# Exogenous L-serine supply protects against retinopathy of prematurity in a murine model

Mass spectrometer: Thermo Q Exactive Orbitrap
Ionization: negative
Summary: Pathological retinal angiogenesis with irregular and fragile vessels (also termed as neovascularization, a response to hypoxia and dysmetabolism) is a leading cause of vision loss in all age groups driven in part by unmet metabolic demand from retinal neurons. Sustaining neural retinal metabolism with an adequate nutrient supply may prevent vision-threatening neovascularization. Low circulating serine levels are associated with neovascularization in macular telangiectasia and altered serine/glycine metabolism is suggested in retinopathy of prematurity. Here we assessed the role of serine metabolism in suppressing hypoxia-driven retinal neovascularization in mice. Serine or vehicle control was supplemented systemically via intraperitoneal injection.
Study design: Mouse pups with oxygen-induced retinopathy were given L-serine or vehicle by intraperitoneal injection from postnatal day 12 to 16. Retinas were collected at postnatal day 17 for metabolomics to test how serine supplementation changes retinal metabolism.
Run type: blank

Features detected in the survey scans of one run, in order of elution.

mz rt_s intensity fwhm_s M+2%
124.0138 17 9.2e3 13 -
283.1778 17 8.8e3 19 -
139.0056 19 1.9e4 55 -
107.0553 20 2.1e4 9 -
244.1192 20 1.2e4 8 -
115.0136 20 1.1e4 12 -
120.0316 20 1.1e4 11 -
174.0852 20 1.0e4 7 -
125.0536 20 1.0e4 15 -
157.0586 20 9.3e3 7 -
335.9009 20 9.1e3 25 -
106.0476 21 2.1e4 12 -
906.1383 23 7.7e3 19 -
299.1476 24 2.1e4 46 -
271.0939 24 1.1e4 12 -
94.9962 25 2.5e4 17 -
309.1519 25 1.0e4 8 -
132.0827 25 9.4e3 9 -
134.0458 27 3.0e4 7 -
109.0599 27 1.2e4 19 -
629.2647 27 8.7e3 17 -
283.3500 27 8.2e3 23 -
156.9428 28 2.0e4 107 -
143.0811 28 1.6e4 31 -
93.0194 28 1.5e4 14 -
221.8543 28 1.4e4 21 -
197.9925 28 1.2e4 16 -
201.0962 28 1.2e4 12 -
83.0101 29 1.5e4 19 -
233.9231 29 1.5e4 52 -
341.2054 29 1.4e4 20 -
206.1033 29 1.3e4 30 -
158.0583 31 1.3e4 24 -
109.0187 31 1.2e4 25 -
174.0295 31 1.0e4 9 -
134.0458 32 2.9e4 12 -
276.0991 32 1.6e4 30 -
161.0536 32 1.2e4 9 -
238.0722 32 1.2e4 18 -
305.1258 32 1.2e4 17 -
143.0475 32 1.1e4 21 -
185.0648 32 9.7e3 18 -
396.8638 33 1.2e4 29 -
215.0562 33 1.1e4 13 -
265.1197 35 1.7e4 21 -
236.0929 35 1.4e4 17 -
178.0972 35 1.3e4 20 -
205.8311 35 8.8e3 13 -
144.0189 37 1.9e4 99 -
78.3855 37 1.7e4 28 -
211.0805 37 1.6e4 28 -
293.1256 37 1.5e4 13 -
127.8959 37 1.5e4 21 -
100.9844 37 1.4e4 7 -
108.0463 37 1.3e4 22 -
254.2195 37 1.3e4 9 -
184.0696 37 1.2e4 11 -
196.9707 37 1.2e4 12 -
132.0279 37 1.0e4 33 -
157.0585 37 1.0e4 10 -
195.0874 39 2.1e4 29 -
109.0598 39 1.5e4 18 -
233.9834 39 1.5e4 55 -
183.0101 39 1.5e4 12 -
100.6829 39 1.3e4 21 -
906.1294 39 9.5e3 9 -
82.0479 40 1.2e4 13 -
191.1064 40 9.7e3 17 -
175.0975 41 2.2e4 85 -
183.0298 41 1.3e4 36 -
146.0475 41 1.3e4 7 -
97.0506 41 1.2e4 5 -
235.9523 41 1.2e4 26 -
124.0138 41 9.0e3 11 -
513.1638 43 2.4e4 33 -
78.3857 43 1.9e4 50 -
88.4901 43 1.7e4 16 -
221.8583 43 1.6e4 17 -
214.8315 43 1.4e4 34 -
109.0187 43 1.4e4 17 -
115.5793 43 1.3e4 52 -
89.0231 43 1.2e4 11 -
135.9436 43 1.1e4 15 -
327.1900 43 9.3e3 8 -
168.0764 44 2.9e4 29 -
78.3863 44 2.8e4 7 -
285.2700 44 2.6e4 202 -
88.4906 44 2.3e4 41 -
69.9188 44 1.9e4 25 -
462.3166 44 1.7e4 46 -
178.9824 44 1.6e4 40 -
139.0692 44 1.5e4 11 -
235.9740 44 1.5e4 16 -
162.0532 44 1.5e4 17 -
279.6741 44 1.4e4 17 -
258.1098 44 1.4e4 25 -
78.3553 44 1.2e4 30 -
188.0451 44 1.0e4 9 -
263.1041 47 1.1e4 22 -
94.9960 48 2.7e4 99 -
